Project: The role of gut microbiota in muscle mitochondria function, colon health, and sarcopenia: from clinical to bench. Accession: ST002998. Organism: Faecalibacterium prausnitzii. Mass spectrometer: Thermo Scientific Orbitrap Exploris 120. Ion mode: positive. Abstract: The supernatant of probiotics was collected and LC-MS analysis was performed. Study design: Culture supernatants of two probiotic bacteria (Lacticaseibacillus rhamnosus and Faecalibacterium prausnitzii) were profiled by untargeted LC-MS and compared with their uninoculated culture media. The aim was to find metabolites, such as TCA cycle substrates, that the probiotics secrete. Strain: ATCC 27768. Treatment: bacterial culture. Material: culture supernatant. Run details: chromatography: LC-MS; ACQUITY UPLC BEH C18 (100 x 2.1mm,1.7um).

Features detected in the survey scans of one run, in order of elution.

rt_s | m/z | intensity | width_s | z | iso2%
274 | 952.4 | 3.3e5 | 3 | 1 | -
274 | 970.4 | 3.0e5 | 7 | - | -
274 | 392.1 | 2.6e5 | 5 | - | -
274 | 463.2 | 2.4e5 | 3 | - | -
274 | 960.4 | 2.3e5 | 3 | - | -
274 | 240.2 | 2.3e5 | 5 | - | -
274 | 969.9 | 2.3e5 | 3 | 1 | -
275 | 753.3 | 1.4e6 | 3 | 1 | -
275 | 635.3 | 1.1e6 | 3 | - | -
275 | 753.8 | 1.0e6 | 3 | 1 | -
275 | 316.7 | 9.1e5 | 6 | - | -
275 | 570.3 | 7.5e5 | 3 | 1 | -
275 | 831.4 | 5.8e5 | 3 | 1 | -
275 | 532.8 | 5.3e5 | 3 | - | -
275 | 978.9 | 4.9e5 | 3 | 1 | -
275 | 831.9 | 4.5e5 | 3 | - | -
275 | 764.3 | 4.0e5 | 3 | - | -
275 | 827.3 | 3.6e5 | 3 | - | -
275 | 520.2 | 3.4e5 | 4 | - | -
275 | 304.2 | 3.3e5 | 3 | - | -
275 | 837.3 | 3.1e5 | 3 | - | -
275 | 533.3 | 2.3e5 | 4 | - | -
276 | 316.2 | 2.6e6 | 6 | - | -
276 | 505.2 | 2.3e6 | 3 | 1 | -
276 | 489.2 | 1.7e6 | 3 | - | -
276 | 977.4 | 1.3e6 | 3 | 1 | -
276 | 890.3 | 1.2e6 | 3 | 1 | -
276 | 489.7 | 8.2e5 | 3 | - | -
276 | 591.3 | 7.7e5 | 5 | - | -
276 | 803.4 | 7.2e5 | 3 | 1 | -
276 | 514.7 | 5.9e5 | 2 | - | -
276 | 745.3 | 5.4e5 | 3 | 1 | -
276 | 479.2 | 5.1e5 | 3 | - | -
276 | 806.3 | 4.0e5 | 3 | - | -
276 | 669.3 | 3.2e5 | 5 | - | -
276 | 710.3 | 3.1e5 | 4 | - | -
276 | 426.7 | 3.1e5 | 3 | - | -
276 | 827.8 | 2.5e5 | 3 | - | -
276 | 669.8 | 2.5e5 | 3 | - | -
276 | 378.1 | 2.4e5 | 3 | - | -
276 | 534.2 | 2.3e5 | 3 | - | -
276 | 527.2 | 1.1e6 | 3 | 1 | 14
276 | 805.8 | 6.0e5 | 3 | 1 | -
276 | 495.8 | 5.6e5 | 3 | - | -
276 | 319.2 | 3.4e5 | 5 | - | -
276 | 767.3 | 2.3e5 | 3 | - | -
276 | 805.3 | 2.3e5 | 3 | - | -
276 | 693.8 | 2.3e5 | 5 | - | -
277 | 487.2 | 6.8e5 | 3 | - | -
277 | 542.3 | 5.4e5 | 3 | 1 | -
277 | 566.2 | 4.7e5 | 3 | 1 | -
277 | 325.1 | 4.4e5 | 3 | - | -
277 | 648.2 | 4.0e5 | 3 | 1 | -
277 | 436.6 | 3.7e5 | 3 | - | -
277 | 496.3 | 3.1e5 | 4 | - | -
277 | 816.9 | 3.0e5 | 4 | - | -
277 | 705.3 | 2.9e5 | 3 | - | -
277 | 294.7 | 2.7e5 | 5 | - | -
277 | 749.3 | 2.5e5 | 3 | - | -
277 | 322.2 | 2.4e5 | 5 | - | -
278 | 909.4 | 6.6e5 | 3 | 1 | 28
278 | 447.3 | 5.1e5 | 4 | - | -
278 | 418.7 | 3.5e5 | 5 | - | -
278 | 600.3 | 3.3e5 | 3 | - | -
278 | 229.6 | 3.2e5 | 5 | - | -
278 | 679.3 | 3.0e5 | 3 | 1 | -
278 | 447.8 | 2.7e5 | 4 | - | -
278 | 503.3 | 2.5e5 | 5 | - | -
278 | 613.2 | 2.2e5 | 5 | - | -
278 | 623.2 | 2.6e6 | 3 | 1 | 7
278 | 396.2 | 2.2e6 | 3 | 1 | 10
278 | 817.4 | 1.5e6 | 3 | 1 | -
278 | 817.9 | 1.0e6 | 3 | 1 | -
278 | 396.7 | 1.0e6 | 3 | - | -
278 | 335.2 | 5.5e5 | 3 | - | -
278 | 1009.9 | 5.2e5 | 3 | 1 | -
278 | 750.3 | 4.5e5 | 3 | - | -
278 | 1010.4 | 4.2e5 | 3 | 1 | -
278 | 253.6 | 4.2e5 | 5 | - | -
278 | 427.2 | 2.5e5 | 4 | - | -
279 | 1018.9 | 1.5e6 | 3 | 1 | -
279 | 1019.4 | 1.4e6 | 3 | 1 | -
279 | 333.2 | 5.8e5 | 5 | - | -
279 | 627.8 | 4.4e5 | 3 | - | -
279 | 755.2 | 3.8e5 | 3 | 1 | -
279 | 572.2 | 3.6e5 | 3 | - | -
279 | 750.8 | 3.0e5 | 3 | - | -
279 | 961.9 | 2.8e5 | 4 | - | -
280 | 499.2 | 2.7e6 | 3 | 1 | -
280 | 751.3 | 1.4e6 | 3 | 1 | -
280 | 507.3 | 9.0e5 | 5 | - | -
280 | 521.2 | 7.4e5 | 3 | - | -
280 | 556.2 | 5.9e5 | 3 | - | -
280 | 507.8 | 5.7e5 | 4 | - | -
280 | 873.4 | 4.2e5 | 3 | 1 | -
280 | 418.9 | 3.8e5 | 3 | - | -
280 | 557.8 | 3.7e5 | 4 | - | -
280 | 430.2 | 3.5e5 | 3 | 1 | -
280 | 215.6 | 3.3e5 | 3 | - | -
280 | 628.3 | 3.0e5 | 4 | - | -
280 | 991.4 | 2.8e5 | 3 | 1 | -
280 | 991.9 | 2.8e5 | 4 | - | -
280 | 592.2 | 2.7e5 | 3 | - | -
280 | 394.1 | 2.5e5 | 5 | - | -
280 | 596.3 | 2.3e5 | 4 | - | -
280 | 706.2 | 2.4e6 | 2 | - | -
280 | 338.2 | 1.6e6 | 3 | 1 | -
280 | 655.3 | 7.6e5 | 3 | - | -
280 | 409.0 | 7.4e5 | 3 | - | -
280 | 515.1 | 7.3e5 | 5 | 1 | -
280 | 655.6 | 6.6e5 | 3 | - | -
280 | 655.1 | 5.9e5 | 3 | 1 | -
280 | 303.2 | 4.9e5 | 4 | - | -
280 | 338.7 | 4.2e5 | 3 | - | -
280 | 873.7 | 3.3e5 | 3 | - | -
280 | 786.3 | 3.0e5 | 3 | 1 | -
280 | 927.4 | 2.7e5 | 3 | 1 | -
280 | 874.1 | 2.4e5 | 3 | - | -
280 | 1070.4 | 2.3e5 | 4 | 1 | -
280 | 1070.9 | 2.2e5 | 3 | - | -
281 | 471.2 | 1.5e6 | 3 | 1 | -
281 | 845.8 | 7.9e5 | 3 | - | -
281 | 846.3 | 7.5e5 | 3 | - | -
281 | 939.9 | 6.2e5 | 3 | 1 | -
281 | 334.7 | 5.5e5 | 3 | - | -
281 | 402.2 | 5.2e5 | 3 | 1 | -
281 | 940.4 | 5.1e5 | 3 | 1 | -
281 | 1050.4 | 4.1e5 | 3 | - | -
281 | 528.2 | 4.1e5 | 3 | 1 | -
281 | 1049.9 | 3.9e5 | 3 | 1 | -
281 | 1001.9 | 3.0e5 | 3 | 1 | -
281 | 366.2 | 2.8e5 | 3 | - | -
281 | 589.8 | 2.8e5 | 4 | - | -
281 | 323.2 | 2.7e5 | 3 | - | -
281 | 1002.4 | 2.4e5 | 3 | - | -
282 | 1058.9 | 1.5e6 | 3 | 1 | -
282 | 1059.4 | 1.4e6 | 3 | 1 | -
282 | 387.7 | 9.8e5 | 3 | - | -
282 | 582.2 | 3.9e5 | 2 | - | -
282 | 388.2 | 3.8e5 | 3 | - | -
282 | 558.3 | 3.3e5 | 7 | - | -
282 | 986.8 | 2.6e5 | 4 | - | -
282 | 924.4 | 2.5e5 | 3 | - | -
282 | 707.2 | 7.9e5 | 5 | 1 | -
282 | 475.8 | 5.4e5 | 3 | 1 | -
282 | 423.2 | 3.1e5 | 3 | - | -
283 | 517.3 | 1.4e6 | 3 | 1 | -
283 | 259.2 | 8.7e5 | 4 | - | -
283 | 272.1 | 4.3e5 | 3 | - | -
283 | 967.9 | 4.1e5 | 2 | - | -
283 | 1098.9 | 4.1e5 | 5 | 1 | -
283 | 967.4 | 4.0e5 | 2 | 1 | -
283 | 1031.9 | 3.8e5 | 3 | - | -
283 | 1099.4 | 3.8e5 | 3 | 1 | -
283 | 803.0 | 3.7e5 | 3 | - | -
283 | 711.3 | 3.4e5 | 3 | - | -
283 | 1031.4 | 3.3e5 | 3 | 1 | -
283 | 730.0 | 2.6e5 | 3 | - | -
283 | 711.7 | 2.6e5 | 3 | - | -
283 | 446.7 | 2.5e5 | 5 | - | -
283 | 259.7 | 2.3e5 | 3 | - | -
283 | 570.8 | 2.2e5 | 4 | - | -
284 | 694.3 | 7.3e5 | 3 | 1 | -
284 | 694.6 | 5.2e5 | 3 | - | -
284 | 555.7 | 4.5e5 | 3 | - | -
284 | 802.7 | 4.4e5 | 3 | 1 | -
284 | 555.9 | 3.8e5 | 2 | - | -
284 | 803.4 | 3.0e5 | 4 | - | -
284 | 730.3 | 2.9e5 | 4 | 1 | -
284 | 496.3 | 2.7e5 | 4 | - | -
284 | 555.5 | 2.4e5 | 3 | - | -
284 | 714.8 | 8.6e5 | 3 | - | -
284 | 714.6 | 8.6e5 | 3 | - | -
284 | 115.1 | 7.9e5 | 6 | - | -
284 | 715.1 | 5.2e5 | 3 | - | -
284 | 597.3 | 4.2e5 | 3 | - | -
284 | 415.2 | 4.1e5 | 3 | - | -
284 | 694.1 | 3.4e5 | 3 | 1 | -
284 | 291.2 | 3.2e5 | 4 | - | -
284 | 375.2 | 2.3e5 | 3 | - | -
284 | 340.2 | 2.3e5 | 3 | - | -
285 | 133.1 | 3.4e6 | 5 | 1 | -
285 | 714.3 | 6.7e5 | 3 | - | -
285 | 250.2 | 4.2e5 | 5 | - | -
285 | 229.6 | 2.3e5 | 3 | - | -
286 | 666.8 | 9.2e5 | 3 | 1 | -
286 | 278.2 | 6.0e5 | 3 | - | -
286 | 718.6 | 5.0e5 | 3 | - | -
286 | 667.3 | 4.8e5 | 3 | - | -
286 | 289.1 | 3.1e5 | 5 | - | -
286 | 748.4 | 2.5e5 | 3 | - | -
286 | 443.2 | 2.1e6 | 5 | - | -
286 | 497.9 | 1.3e6 | 2 | - | -
286 | 498.3 | 9.8e5 | 3 | 1 | -
286 | 264.2 | 8.5e5 | 8 | - | -
286 | 498.6 | 5.1e5 | 2 | - | -
286 | 540.3 | 3.6e5 | 3 | - | -
286 | 473.2 | 3.0e5 | 6 | - | -
286 | 515.3 | 2.7e5 | 3 | - | -
286 | 640.3 | 2.5e5 | 3 | - | -
287 | 319.1 | 2.9e6 | 3 | - | -
287 | 238.2 | 1.3e6 | 6 | - | -
287 | 251.1 | 7.6e5 | 6 | - | -
287 | 216.1 | 6.8e5 | 2 | - | -
287 | 228.1 | 2.8e5 | 6 | - | -
288 | 268.2 | 8.4e5 | 7 | - | -
288 | 298.2 | 4.9e5 | 5 | - | -
288 | 523.3 | 3.1e6 | 4 | 1 | -
288 | 157.1 | 2.0e6 | 8 | - | -
288 | 697.5 | 1.6e6 | 3 | 1 | -
288 | 188.1 | 1.5e6 | 5 | - | -
288 | 292.2 | 1.2e6 | 5 | - | -
288 | 371.2 | 8.1e5 | 7 | - | -
288 | 372.2 | 4.3e5 | 5 | - | -
288 | 969.5 | 3.9e5 | 3 | - | -
288 | 615.3 | 3.3e5 | 4 | - | -
288 | 444.3 | 2.3e5 | 4 | - | -
289 | 266.7 | 1.1e6 | 3 | - | -
289 | 272.2 | 6.4e5 | 3 | - | -
289 | 219.1 | 6.0e5 | 5 | - | -
289 | 70.1 | 5.4e5 | 7 | - | -
289 | 532.3 | 4.7e5 | 3 | - | -
289 | 871.6 | 4.5e5 | 3 | - | -
289 | 719.4 | 3.8e5 | 5 | - | -
289 | 290.2 | 2.4e5 | 17 | - | -
290 | 197.1 | 1.2e6 | 8 | - | -
290 | 795.4 | 7.2e5 | 5 | - | -
290 | 621.3 | 7.1e5 | 5 | - | -
290 | 811.4 | 4.5e5 | 3 | - | -
290 | 239.1 | 6.7e5 | 5 | - | -
290 | 224.1 | 3.2e5 | 9 | - | -
290 | 243.2 | 2.9e5 | 5 | - | -
291 | 112.1 | 6.9e5 | 8 | - | -
291 | 328.2 | 6.1e5 | 5 | - | -
291 | 643.3 | 2.7e5 | 5 | - | -
292 | 252.1 | 2.3e6 | 7 | 1 | -
292 | 218.2 | 4.6e5 | 16 | - | -
292 | 356.2 | 2.5e5 | 5 | - | -
292 | 174.1 | 9.1e5 | 5 | - | -
293 | 101.1 | 6.6e5 | 3 | - | -
293 | 484.8 | 3.7e5 | 13 | - | -
293 | 492.8 | 3.1e5 | 11 | - | -
293 | 576.3 | 2.5e5 | 12 | - | -
294 | 169.1 | 1.2e6 | 6 | - | -
294 | 358.2 | 7.7e5 | 5 | - | -
294 | 293.2 | 4.0e5 | 2 | - | -
294 | 344.2 | 3.5e5 | 5 | - | -
294 | 310.2 | 3.1e5 | 5 | - | -
294 | 301.7 | 5.6e5 | 3 | - | -
294 | 418.2 | 5.4e5 | 3 | - | -
295 | 491.8 | 2.2e6 | 7 | - | -
295 | 188.1 | 6.2e5 | 3 | - | -
295 | 477.8 | 5.2e5 | 7 | - | -
295 | 374.2 | 2.9e5 | 3 | - | -
295 | 266.2 | 2.9e5 | 3 | - | -
295 | 405.2 | 2.8e5 | 3 | - | -
295 | 287.7 | 2.8e5 | 3 | - | -
296 | 492.3 | 1.1e6 | 7 | - | -
296 | 497.6 | 1.1e6 | 3 | - | -
296 | 369.7 | 8.1e5 | 3 | - | -
296 | 497.9 | 7.8e5 | 3 | - | -
296 | 294.2 | 4.8e5 | 7 | - | -
296 | 498.3 | 4.3e5 | 2 | - | -
296 | 478.3 | 3.5e5 | 5 | - | -
296 | 745.9 | 3.1e5 | 3 | - | -
296 | 370.2 | 2.6e5 | 4 | - | -
296 | 285.7 | 6.2e5 | 3 | - | -
296 | 208.6 | 5.1e5 | 3 | - | -
296 | 212.2 | 2.8e5 | 6 | - | -
297 | 307.2 | 2.4e5 | 3 | - | -
298 | 321.2 | 4.4e5 | 4 | - | -
298 | 317.1 | 2.8e5 | 6 | - | -
298 | 278.7 | 8.0e5 | 4 | - | -
298 | 194.1 | 6.7e5 | 36 | - | -
298 | 327.2 | 4.6e5 | 5 | - | -
298 | 345.2 | 4.0e5 | 5 | - | -
298 | 653.4 | 2.5e5 | 4 | - | -
299 | 185.1 | 1.3e6 | 5 | - | -
299 | 260.2 | 9.4e5 | 8 | - | -
299 | 258.1 | 6.6e5 | 9 | - | -
299 | 285.2 | 5.2e5 | 19 | - | -
299 | 369.2 | 4.2e5 | 3 | - | -
299 | 392.7 | 4.2e5 | 5 | 1 | -
299 | 351.7 | 3.9e5 | 3 | - | -
299 | 457.3 | 2.7e5 | 3 | - | -
299 | 228.6 | 2.4e5 | 7 | - | -
299 | 393.2 | 2.3e5 | 4 | - | -
300 | 161.1 | 3.7e6 | 5 | - | -
300 | 243.1 | 2.0e6 | 3 | - | -
300 | 257.1 | 1.1e6 | 3 | - | -
300 | 485.3 | 5.8e5 | 3 | - | -
300 | 428.3 | 5.0e5 | 3 | - | -
300 | 216.6 | 4.5e5 | 3 | - | -
300 | 243.6 | 3.7e5 | 3 | - | -
300 | 331.2 | 3.4e5 | 5 | - | -
300 | 127.1 | 2.4e5 | 5 | - | -
300 | 214.6 | 1.0e6 | 4 | - | -
300 | 386.2 | 1.0e6 | 3 | - | -
300 | 256.2 | 5.8e5 | 4 | - | -
300 | 511.3 | 5.3e5 | 4 | 1 | -
300 | 144.1 | 2.6e5 | 7 | - | -
301 | 414.2 | 2.5e6 | 3 | 1 | -
301 | 207.6 | 2.1e6 | 3 | - | -
301 | 270.7 | 1.2e6 | 4 | 1 | 14
301 | 302.2 | 4.0e5 | 3 | - | -
301 | 208.1 | 3.7e5 | 3 | - | -
302 | 341.2 | 1.7e6 | 6 | 1 | -
302 | 349.2 | 1.1e6 | 8 | - | -
302 | 301.7 | 1.1e6 | 4 | - | -
302 | 72.1 | 7.8e5 | 16 | - | -
302 | 199.6 | 3.9e5 | 5 | - | -
302 | 238.2 | 3.8e5 | 5 | - | -
302 | 284.7 | 3.0e5 | 3 | - | -
302 | 273.7 | 2.7e5 | 4 | - | -
302 | 460.2 | 2.4e5 | 3 | - | -
302 | 398.2 | 2.3e5 | 6 | - | -
302 | 221.6 | 1.4e6 | 4 | - | -
302 | 187.1 | 7.5e5 | 5 | - | -
302 | 233.6 | 5.9e5 | 5 | - | -
302 | 251.2 | 5.7e5 | 6 | - | -
302 | 128.1 | 5.6e5 | 38 | - | -
302 | 333.2 | 5.4e5 | 3 | 1 | -
302 | 459.7 | 5.3e5 | 3 | - | -
302 | 387.2 | 2.3e5 | 5 | - | -
303 | 236.1 | 7.4e5 | 5 | - | -
303 | 298.7 | 2.4e5 | 3 | - | -
304 | 349.7 | 4.2e5 | 8 | - | -
304 | 228.2 | 2.5e5 | 5 | - | -
304 | 250.1 | 8.4e5 | 5 | - | -
304 | 369.7 | 6.2e5 | 5 | - | -
304 | 265.1 | 3.1e5 | 5 | - | -
304 | 219.6 | 2.8e5 | 5 | - | -
305 | 179.1 | 3.5e6 | 4 | - | -
305 | 343.7 | 7.4e5 | 3 | - | -
305 | 179.6 | 5.9e5 | 4 | - | -
305 | 338.2 | 4.3e5 | 20 | - | -
305 | 201.6 | 2.7e5 | 5 | - | -
305 | 344.2 | 2.5e5 | 4 | - | -
305 | 264.6 | 2.3e5 | 7 | - | -
306 | 102.1 | 5.7e5 | 41 | - | -
306 | 146.1 | 4.4e5 | 46 | - | -
306 | 244.1 | 4.2e5 | 4 | 1 | -
306 | 461.3 | 3.3e5 | 5 | - | -
306 | 277.7 | 3.2e5 | 4 | - | -
306 | 222.6 | 3.1e5 | 5 | - | -
307 | 222.1 | 7.2e5 | 4 | - | -
307 | 413.2 | 3.6e5 | 5 | - | -
307 | 200.6 | 3.5e5 | 7 | - | -
307 | 104.1 | 2.5e5 | 33 | - | -
307 | 315.2 | 2.2e5 | 3 | - | -
307 | 229.1 | 3.6e5 | 5 | - | -
308 | 318.1 | 6.6e5 | 20 | - | -
308 | 343.2 | 4.8e5 | 6 | - | -
308 | 278.7 | 3.8e5 | 5 | - | -
309 | 369.2 | 3.0e6 | 5 | 1 | -
309 | 337.2 | 2.9e6 | 22 | - | -
309 | 249.2 | 6.4e5 | 5 | - | -
309 | 280.1 | 6.2e5 | 18 | 1 | -
309 | 249.7 | 2.3e5 | 4 | - | -
309 | 243.1 | 3.5e5 | 5 | - | -
309 | 125.1 | 3.4e5 | 33 | - | -
309 | 214.6 | 3.0e5 | 6 | - | -
310 | 302.2 | 2.2e6 | 5 | 1 | -
310 | 313.2 | 1.9e6 | 5 | - | -
310 | 313.7 | 5.5e5 | 5 | - | -
310 | 286.2 | 3.9e5 | 5 | 1 | -
310 | 362.7 | 2.9e5 | 4 | - | -
310 | 144.6 | 2.7e5 | 6 | - | -
311 | 156.1 | 1.7e6 | 35 | - | -
311 | 157.6 | 3.2e5 | 5 | - | -
311 | 329.2 | 2.6e5 | 3 | - | -
311 | 234.1 | 4.1e5 | 16 | - | -
311 | 328.1 | 3.6e5 | 22 | - | -
312 | 294.2 | 1.4e6 | 21 | 1 | -
312 | 235.1 | 1.3e6 | 11 | - | -
312 | 233.1 | 1.1e6 | 17 | - | -
312 | 276.1 | 5.6e5 | 17 | - | -
312 | 262.1 | 2.9e5 | 18 | - | -
314 | 214.0 | 4.6e5 | 14 | - | -
